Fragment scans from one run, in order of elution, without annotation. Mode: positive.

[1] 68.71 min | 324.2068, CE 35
(212.104 31)
(268.164 999)

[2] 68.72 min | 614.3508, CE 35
(533.342 91)
(536.864 120)
(551.385 106)
(553.492 227)
(569.445 96)
(573.222 120)
(575.999 124)
(577.474 148)
(595.275 191)
(596.768 999)

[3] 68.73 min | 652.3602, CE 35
(271.064 959)
(272.124 999)
(434.034 116)
(475.941 86)
(519.154 194)
(520.281 796)
(566.658 55)
(607.740 56)
(633.785 230)
(634.580 89)

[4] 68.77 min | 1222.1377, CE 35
(766.007 102)
(778.360 131)
(878.087 411)
(879.180 163)
(890.076 134)
(891.338 91)
(990.070 992)
(991.182 185)
(1090.239 999)
(1090.987 229)

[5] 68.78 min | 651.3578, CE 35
(271.078 999)
(403.091 24)
(433.143 59)
(475.099 29)
(501.198 18)
(519.237 606)
(565.200 60)
(607.146 10)
(633.108 32)

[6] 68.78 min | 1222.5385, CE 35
(878.247 235)
(890.134 210)
(978.032 336)
(979.037 272)
(990.113 459)
(991.494 172)
(1070.377 181)
(1090.126 999)
(1091.167 165)
(1185.495 115)

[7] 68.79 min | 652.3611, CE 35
(185.024 86)
(271.086 729)
(272.135 810)
(434.097 69)
(502.231 54)
(519.179 210)
(520.257 999)
(566.246 59)
(633.475 171)
(634.499 100)

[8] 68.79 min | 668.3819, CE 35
(505.030 768)
(581.509 472)
(593.625 600)
(603.332 999)
(614.448 654)
(624.882 599)
(626.588 591)
(627.965 575)
(632.699 741)
(649.434 475)

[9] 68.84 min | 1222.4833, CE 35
(778.491 186)
(844.262 103)
(890.089 206)
(977.958 146)
(979.010 84)
(989.941 678)
(991.120 221)
(1090.077 999)
(1137.574 99)
(1204.470 95)

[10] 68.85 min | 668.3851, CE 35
(336.317 246)
(471.269 299)
(581.449 207)
(587.590 323)
(622.356 373)
(626.268 330)
(632.685 213)
(634.510 183)
(649.913 999)
(650.784 324)

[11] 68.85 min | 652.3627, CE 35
(185.091 59)
(271.049 963)
(272.151 999)
(434.229 89)
(476.070 49)
(519.238 245)
(520.295 863)
(566.023 180)
(633.520 87)
(634.468 102)

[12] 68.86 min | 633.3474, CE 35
(309.327 493)
(325.304 147)
(351.307 147)
(417.410 581)
(435.379 454)
(453.247 999)
(471.426 143)
(587.266 143)
(601.239 142)
(615.368 473)

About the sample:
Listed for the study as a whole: Petroselinum crispum, blank sample
Instrument: LTQ-FT (Thermo Fisher Scientific)
Sample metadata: treatment: cultivation shelf grown, 15N labeled; organism: Petroselinum crispum; tissue: shoot; cultivar: Paramount
Project: LC-MS analysis of parsley
Repository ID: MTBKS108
